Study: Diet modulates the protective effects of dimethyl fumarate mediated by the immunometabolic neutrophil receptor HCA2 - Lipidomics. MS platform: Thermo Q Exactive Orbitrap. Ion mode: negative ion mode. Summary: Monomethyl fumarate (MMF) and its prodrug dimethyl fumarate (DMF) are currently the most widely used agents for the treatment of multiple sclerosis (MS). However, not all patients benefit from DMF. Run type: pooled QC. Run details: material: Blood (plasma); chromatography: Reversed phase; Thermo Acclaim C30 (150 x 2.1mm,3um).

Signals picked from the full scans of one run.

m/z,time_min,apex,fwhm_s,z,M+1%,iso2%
321.2102,3.42,7.4e4,9,-,-,-
2058.2501,3.42,6.8e4,9,-,-,-
2014.2291,3.42,6.8e4,12,-,-,-
601.3022,3.42,5.0e4,9,-,-,-
628.3208,3.42,4.1e4,9,-,-,-
524.3359,3.44,1.2e5,13,1,23,-
1000.2950,3.44,4.5e4,7,-,-,-
711.9834,3.44,3.7e4,26,-,-,-
532.3412,3.48,3.8e5,13,1,31,-
1838.1227,3.48,9.7e4,13,1,94,57
1883.1521,3.48,9.1e4,18,1,58,35
464.3147,3.48,6.7e4,11,-,-,-
660.3507,3.48,4.2e4,11,1,35,-
307.2642,3.48,3.3e4,11,-,-,-
653.4068,3.53,1.1e5,13,1,42,-
1794.0993,3.53,9.8e4,18,1,95,48
691.3996,3.53,7.9e4,10,-,-,-
378.2415,3.53,4.3e4,31,-,-,-
1750.0721,3.58,9.1e4,22,1,98,-
1706.0484,3.58,8.3e4,19,1,85,44
710.9805,3.58,7.7e4,31,-,-,-
410.2705,3.58,4.3e4,8,1,20,-
1662.0209,3.60,7.2e4,16,1,86,45
594.3402,3.60,3.2e4,13,-,-,-
677.1668,3.60,3.0e4,25,-,-,-
622.3351,3.64,8.1e4,15,1,29,-
1617.9928,3.64,5.3e4,17,1,86,51
436.2838,3.64,5.2e4,10,1,35,-
690.3229,3.64,5.2e4,13,1,29,-
494.2897,3.67,1.1e5,12,1,25,-
674.1851,3.67,9.7e4,18,1,43,-
1573.9698,3.67,4.5e4,15,1,83,63
778.9679,3.67,4.3e4,31,1,27,-
1529.9426,3.67,3.7e4,13,1,61,-
413.3066,3.67,3.6e4,10,-,-,-
758.3103,3.67,3.2e4,17,-,-,-
600.1683,3.67,3.0e4,18,1,38,-
1229.3338,3.70,1.6e5,15,1,84,36
672.1234,3.70,5.6e4,16,1,36,36
586.1677,3.70,5.2e4,24,1,36,-
624.1455,3.70,5.0e4,18,1,30,-
568.1780,3.70,4.7e4,16,1,33,-
636.1456,3.70,4.5e4,20,1,39,-
585.1601,3.70,4.3e4,23,-,-,-
959.1670,3.70,4.2e4,16,1,62,-
1227.3377,3.70,2.9e4,12,-,-,-
682.1512,3.75,2.4e5,18,1,38,9
492.3467,3.75,2.2e5,11,1,30,-
552.3682,3.75,1.7e5,11,1,33,-
580.3632,3.75,1.1e5,11,1,31,-
547.9581,3.75,9.8e4,36,-,-,-
674.2211,3.75,8.1e4,23,1,55,-
658.1743,3.75,7.5e4,18,1,41,-
818.1263,3.75,7.5e4,17,1,45,-
676.1639,3.75,5.7e4,25,-,-,-
740.1099,3.75,5.4e4,18,1,34,35
772.9546,3.75,4.8e4,31,-,-,-
540.1628,3.75,3.8e4,18,-,-,-
650.1411,3.75,3.6e4,21,1,36,-
840.9424,3.75,3.4e4,30,-,-,-
660.0015,3.77,2.5e5,9,1,56,97
599.3214,3.77,2.3e5,11,1,30,-
1124.1907,3.77,2.3e5,6,1,97,98
720.0127,3.77,2.3e5,9,1,55,79
750.1388,3.77,2.1e5,18,1,37,11
1162.1664,3.77,1.4e5,6,1,74,-
1160.1675,3.77,1.2e5,6,1,101,-
593.0862,3.77,1.0e5,9,1,39,46
603.1155,3.77,9.0e4,9,-,-,-
663.9962,3.77,8.1e4,9,-,-,-
678.0825,3.77,7.6e4,8,1,44,-
620.1051,3.77,7.4e4,9,-,-,-
520.3417,3.77,6.5e4,13,1,31,-
513.0643,3.77,5.8e4,9,-,-,-
387.0349,3.77,5.4e4,9,-,-,-
886.1133,3.77,5.3e4,19,1,42,-
524.3001,3.77,5.3e4,10,-,-,-
981.1494,3.77,5.1e4,16,1,50,-
644.0308,3.77,4.4e4,6,-,-,-
683.9335,3.77,4.0e4,27,-,-,-
668.0348,3.77,3.9e4,6,1,65,-
520.3054,3.77,3.8e4,9,-,-,-
581.1418,3.77,3.8e4,8,1,46,39
732.1333,3.77,3.7e4,15,1,39,-
850.9330,3.77,3.4e4,28,1,39,-
671.1030,3.77,3.4e4,6,-,-,-
882.2308,3.77,3.0e4,6,-,-,-
654.0599,3.77,3.0e4,8,-,-,-
630.1576,3.77,2.9e4,18,-,-,-
297.0473,3.77,2.9e4,8,-,-,-
730.0415,3.80,1.7e5,10,1,58,51
571.1127,3.80,1.3e5,10,1,39,67
325.1844,3.80,1.2e5,60,1,21,-
489.2782,3.80,9.1e4,10,1,28,-
664.0642,3.80,7.7e4,6,1,65,42
696.4536,3.80,6.2e4,8,1,31,-
694.0749,3.80,6.0e4,8,1,66,36
467.3171,3.80,4.8e4,8,-,-,-
635.0613,3.80,4.7e4,6,-,-,-
424.2864,3.83,1.0e5,8,-,-,-
